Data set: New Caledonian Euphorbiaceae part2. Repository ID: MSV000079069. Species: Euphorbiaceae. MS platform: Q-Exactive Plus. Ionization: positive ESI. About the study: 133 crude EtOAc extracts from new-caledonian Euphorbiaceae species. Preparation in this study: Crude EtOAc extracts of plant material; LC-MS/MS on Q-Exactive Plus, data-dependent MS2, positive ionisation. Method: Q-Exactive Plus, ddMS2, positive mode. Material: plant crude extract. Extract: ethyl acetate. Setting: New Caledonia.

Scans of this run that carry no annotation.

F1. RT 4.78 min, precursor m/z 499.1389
94.072 (5), 133.065 (11), 135.044 (87), 322.084 (5), 323.091 (11), 349.070 (100), 350.074 (11), 481.129 (40), 482.129 (6), 499.139 (96)

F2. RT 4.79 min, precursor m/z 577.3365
56.939 (6), 63.989 (100), 161.057 (22), 193.082 (8), 229.119 (48), 232.192 (6), 245.113 (9), 284.194 (6), 313.176 (15), 329.171 (8)

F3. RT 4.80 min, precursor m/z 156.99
64.028 (3), 74.938 (33), 78.998 (12), 92.948 (10), 97.008 (21), 106.992 (55), 115.964 (100), 125.003 (62), 126.955 (3), 133.975 (16)

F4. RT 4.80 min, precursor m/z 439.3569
95.086 (22), 107.086 (16), 109.101 (23), 119.086 (15), 121.101 (16), 133.101 (22), 135.117 (26), 189.164 (51), 207.174 (44), 217.122 (100)

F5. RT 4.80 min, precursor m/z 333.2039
73.962 (5), 147.117 (8), 162.943 (5), 187.996 (5), 233.115 (100), 254.016 (6), 286.856 (5), 333.203 (34)

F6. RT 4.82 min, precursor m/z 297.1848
95.086 (29), 111.081 (29), 159.080 (41), 185.096 (68), 197.096 (43), 199.112 (100), 211.112 (78), 223.111 (42), 279.174 (48), 297.185 (81)

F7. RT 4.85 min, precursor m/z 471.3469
119.086 (17), 133.101 (13), 135.117 (17), 189.164 (47), 201.127 (18), 207.174 (66), 219.138 (15), 245.153 (100), 249.148 (17), 263.164 (11)

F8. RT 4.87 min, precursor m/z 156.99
74.938 (31), 78.998 (9), 92.948 (10), 97.008 (17), 106.992 (47), 115.964 (100), 116.973 (2), 125.003 (54), 126.956 (2), 133.975 (18)

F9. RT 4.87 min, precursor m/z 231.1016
157.101 (10), 170.072 (11), 171.080 (77), 172.083 (7), 175.039 (100), 185.096 (65), 186.100 (8), 189.091 (22), 213.127 (8), 231.101 (28)

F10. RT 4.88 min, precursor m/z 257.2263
81.070 (24), 95.086 (36), 109.101 (30), 135.117 (25), 147.117 (22), 149.132 (21), 161.132 (29), 175.148 (43), 201.164 (43), 257.226 (100)

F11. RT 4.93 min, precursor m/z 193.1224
81.070 (5), 93.070 (4), 105.070 (16), 107.086 (5), 107.960 (6), 119.086 (12), 147.117 (100), 148.120 (5), 165.127 (4), 193.120 (8)

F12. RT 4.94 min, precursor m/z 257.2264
81.070 (22), 95.086 (37), 109.101 (31), 135.117 (27), 147.117 (22), 149.132 (23), 161.132 (27), 175.148 (48), 201.164 (47), 257.226 (100)

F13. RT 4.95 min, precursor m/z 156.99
74.938 (32), 78.997 (9), 92.948 (10), 97.008 (17), 106.992 (48), 110.072 (2), 115.964 (100), 116.973 (2), 125.003 (53), 133.975 (18)

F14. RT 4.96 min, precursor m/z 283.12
210.055 (100), 211.058 (28), 212.061 (1), 224.070 (1), 250.086 (5), 251.091 (2), 252.065 (5), 253.069 (1), 267.089 (1)

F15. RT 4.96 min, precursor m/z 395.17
96.081 (3), 98.097 (100), 163.148 (3), 180.174 (6), 182.153 (14), 197.201 (81), 198.185 (5), 311.117 (51), 312.119 (4), 377.352 (33)

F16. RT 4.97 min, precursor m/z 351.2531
81.070 (60), 93.070 (78), 105.070 (62), 119.086 (79), 121.101 (67), 133.101 (87), 135.117 (62), 147.117 (100), 161.132 (67), 259.206 (97)

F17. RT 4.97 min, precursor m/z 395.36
81.070 (4), 98.097 (100), 180.174 (5), 182.154 (16), 197.201 (88), 198.204 (5), 311.117 (48), 312.119 (5), 377.352 (36), 395.362 (24)

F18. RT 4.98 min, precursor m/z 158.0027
55.935 (8), 74.938 (10), 78.997 (18), 97.008 (33), 106.992 (90), 115.964 (27), 117.960 (12), 125.003 (100), 128.951 (11), 135.945 (6)

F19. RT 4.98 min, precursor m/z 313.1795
95.086 (19), 171.080 (11), 173.096 (28), 185.096 (13), 197.096 (61), 201.127 (9), 211.112 (13), 213.127 (55), 217.086 (14), 267.174 (100)

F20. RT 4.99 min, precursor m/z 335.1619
64.452 (14), 64.456 (10), 71.531 (2), 74.048 (2), 82.151 (2), 181.548 (2), 212.534 (3), 260.589 (2), 301.634 (3), 335.162 (100)

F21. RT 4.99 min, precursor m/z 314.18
95.086 (28), 171.080 (17), 173.096 (38), 185.096 (17), 197.096 (78), 198.100 (26), 213.127 (58), 214.131 (24), 267.174 (100), 268.178 (46)

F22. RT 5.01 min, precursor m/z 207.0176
107.085 (5), 109.101 (2), 115.964 (100), 116.972 (5), 133.975 (22), 147.117 (3), 149.096 (2), 174.985 (8), 184.002 (2), 184.969 (33)

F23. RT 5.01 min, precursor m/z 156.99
63.955 (2), 74.938 (31), 78.998 (8), 92.948 (9), 97.008 (18), 106.992 (45), 110.071 (2), 115.964 (100), 125.003 (53), 133.975 (18)

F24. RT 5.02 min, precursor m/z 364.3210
88.076 (9), 91.055 (100), 102.092 (5), 118.086 (5), 242.248 (12), 254.247 (3), 256.263 (52), 257.267 (4), 272.258 (34), 364.320 (26)

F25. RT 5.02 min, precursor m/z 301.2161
81.070 (13), 107.086 (13), 119.085 (13), 121.101 (13), 135.117 (19), 149.096 (16), 215.143 (12), 255.210 (24), 283.205 (16), 301.216 (100)

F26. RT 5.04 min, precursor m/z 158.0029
55.935 (8), 74.938 (11), 78.998 (16), 97.008 (31), 106.992 (88), 115.964 (30), 117.960 (12), 125.003 (100), 128.951 (10), 133.975 (5)

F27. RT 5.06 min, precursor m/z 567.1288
135.044 (4), 167.034 (4), 349.070 (4), 391.081 (14), 401.101 (6), 417.060 (27), 435.070 (4), 525.118 (5), 535.101 (3), 567.128 (100)

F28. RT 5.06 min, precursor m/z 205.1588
71.050 (15), 81.070 (17), 95.086 (21), 105.070 (28), 113.964 (25), 121.102 (16), 145.101 (25), 147.116 (33), 187.148 (38), 205.158 (100)

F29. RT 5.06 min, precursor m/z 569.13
135.044 (9), 167.034 (10), 391.080 (15), 392.084 (31), 402.105 (12), 417.060 (22), 418.064 (57), 419.066 (15), 526.121 (15), 569.134 (100)

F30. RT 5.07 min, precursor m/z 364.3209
88.076 (9), 91.055 (100), 102.092 (5), 118.087 (4), 242.248 (13), 254.248 (3), 256.264 (52), 257.267 (4), 272.258 (32), 364.321 (24)

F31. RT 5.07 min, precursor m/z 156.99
74.938 (32), 78.998 (8), 92.949 (11), 97.008 (17), 106.992 (44), 110.072 (2), 115.964 (100), 116.973 (2), 125.003 (50), 133.975 (19)

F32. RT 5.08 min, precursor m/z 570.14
392.084 (18), 393.088 (25), 403.109 (11), 418.064 (26), 419.066 (51), 420.070 (12), 527.124 (16), 537.109 (10), 554.111 (10), 570.138 (100)

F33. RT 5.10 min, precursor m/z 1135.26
391.082 (4), 392.085 (2), 417.060 (8), 418.064 (6), 525.120 (1), 526.120 (1), 567.129 (89), 568.132 (100), 569.134 (27), 570.137 (2)

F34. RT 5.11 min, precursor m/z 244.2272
57.071 (15), 62.061 (100), 63.994 (6), 71.086 (11), 81.070 (3), 85.102 (8), 95.086 (7), 109.102 (4), 226.216 (5), 227.200 (12)

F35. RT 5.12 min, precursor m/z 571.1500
167.034 (81), 168.037 (31), 185.044 (24), 186.048 (9), 403.117 (38), 404.121 (100), 405.123 (28), 429.096 (7), 430.100 (23), 431.102 (7)

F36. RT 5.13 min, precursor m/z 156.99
63.986 (2), 74.938 (32), 78.998 (8), 92.949 (11), 97.008 (13), 106.992 (40), 115.964 (100), 116.973 (2), 125.003 (45), 133.975 (17)

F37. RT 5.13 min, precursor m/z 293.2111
81.070 (65), 95.086 (50), 105.070 (44), 107.086 (25), 109.065 (20), 109.101 (22), 119.086 (21), 133.101 (44), 149.096 (26), 293.209 (100)

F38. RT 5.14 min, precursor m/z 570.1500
67.018 (5), 135.044 (7), 167.034 (94), 168.037 (10), 185.044 (15), 403.117 (100), 404.121 (42), 429.097 (18), 430.100 (9), 570.145 (6)

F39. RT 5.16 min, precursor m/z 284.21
107.086 (69), 119.086 (98), 133.101 (83), 135.117 (93), 145.101 (100), 147.080 (77), 171.117 (70), 199.112 (68), 213.127 (64), 284.209 (76)

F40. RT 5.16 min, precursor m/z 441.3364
69.070 (22), 81.070 (65), 95.086 (100), 107.086 (31), 109.101 (54), 121.101 (23), 123.117 (48), 135.117 (25), 137.132 (92), 149.133 (21)

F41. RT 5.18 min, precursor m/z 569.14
135.044 (7), 167.034 (72), 185.044 (20), 392.083 (9), 403.117 (100), 404.121 (12), 417.059 (7), 418.064 (15), 429.097 (20), 569.136 (33)

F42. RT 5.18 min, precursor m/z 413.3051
95.086 (26), 109.101 (16), 119.086 (18), 121.101 (32), 133.101 (16), 145.101 (21), 147.117 (100), 159.117 (15), 161.132 (26), 251.165 (18)

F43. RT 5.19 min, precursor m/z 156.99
74.938 (32), 78.997 (6), 92.948 (10), 97.008 (13), 106.992 (35), 115.964 (100), 116.972 (2), 125.003 (39), 126.956 (2), 133.975 (19)

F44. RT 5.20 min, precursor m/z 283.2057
69.071 (29), 83.086 (18), 161.096 (17), 185.096 (20), 187.112 (26), 199.111 (60), 201.128 (23), 213.127 (37), 227.143 (26), 283.205 (100)

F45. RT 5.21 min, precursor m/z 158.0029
55.935 (7), 74.938 (13), 78.998 (17), 97.008 (32), 106.992 (85), 115.964 (34), 117.960 (14), 125.003 (100), 128.951 (8), 133.975 (6)

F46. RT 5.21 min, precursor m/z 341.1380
78.047 (6), 106.042 (10), 133.065 (5), 135.044 (100), 136.052 (79), 149.059 (25), 173.060 (16), 187.075 (14), 326.114 (6), 341.138 (50)

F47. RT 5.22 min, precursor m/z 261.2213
79.055 (51), 81.070 (76), 93.070 (100), 95.086 (60), 107.086 (84), 121.101 (93), 135.117 (81), 149.132 (68), 243.211 (54), 261.221 (61)

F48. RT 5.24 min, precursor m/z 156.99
72.938 (1), 74.938 (30), 78.998 (7), 92.948 (10), 97.008 (13), 106.992 (33), 115.964 (100), 116.973 (2), 125.003 (38), 133.975 (18)

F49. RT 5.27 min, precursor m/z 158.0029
55.935 (7), 74.938 (15), 78.998 (16), 97.008 (31), 106.992 (85), 115.964 (39), 117.960 (16), 125.003 (100), 128.951 (8), 133.975 (6)

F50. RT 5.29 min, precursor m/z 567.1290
135.044 (4), 167.033 (4), 349.070 (4), 391.080 (13), 401.102 (4), 417.060 (26), 418.065 (3), 435.071 (5), 525.119 (6), 567.128 (100)

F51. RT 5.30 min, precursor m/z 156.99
74.938 (31), 78.998 (7), 92.949 (10), 97.008 (13), 106.992 (35), 115.964 (100), 116.973 (2), 125.003 (39), 133.975 (18), 142.078 (2)

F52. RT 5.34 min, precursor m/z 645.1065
64.023 (6), 135.044 (100), 136.047 (4), 390.072 (2), 417.062 (2), 431.076 (18), 432.079 (2), 549.118 (37), 550.121 (5), 565.112 (2)

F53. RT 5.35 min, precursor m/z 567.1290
135.044 (6), 167.034 (4), 284.068 (3), 349.070 (5), 391.081 (14), 401.102 (6), 417.060 (26), 435.072 (4), 525.118 (5), 567.129 (100)

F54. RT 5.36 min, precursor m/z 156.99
74.938 (31), 78.998 (6), 92.948 (10), 97.008 (11), 106.992 (31), 110.072 (2), 115.964 (100), 116.973 (2), 125.003 (35), 133.975 (17)

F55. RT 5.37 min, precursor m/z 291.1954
55.055 (46), 67.055 (49), 81.070 (95), 91.055 (67), 97.101 (44), 107.086 (53), 119.086 (100), 131.086 (52), 147.080 (72), 249.185 (56)

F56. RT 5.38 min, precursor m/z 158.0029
55.935 (6), 74.938 (17), 78.998 (17), 97.008 (33), 106.992 (89), 115.964 (42), 117.960 (17), 125.003 (100), 128.951 (8), 133.975 (8)

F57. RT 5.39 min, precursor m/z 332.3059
60.056 (100), 63.982 (5), 69.070 (30), 72.056 (8), 81.070 (55), 95.086 (13), 137.133 (5), 194.166 (2), 196.181 (22), 332.306 (10)

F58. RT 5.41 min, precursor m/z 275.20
81.070 (39), 91.055 (49), 105.070 (74), 107.086 (26), 119.086 (60), 131.086 (26), 133.101 (100), 145.101 (31), 147.117 (63), 275.201 (82)

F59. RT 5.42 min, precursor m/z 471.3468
95.086 (38), 107.086 (24), 109.101 (29), 119.086 (26), 121.101 (29), 133.101 (22), 187.148 (23), 189.164 (40), 203.179 (21), 385.274 (100)

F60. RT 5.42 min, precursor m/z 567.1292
135.044 (2), 167.034 (2), 349.072 (6), 391.080 (14), 401.103 (5), 417.060 (25), 435.071 (4), 525.117 (5), 552.102 (2), 567.129 (100)
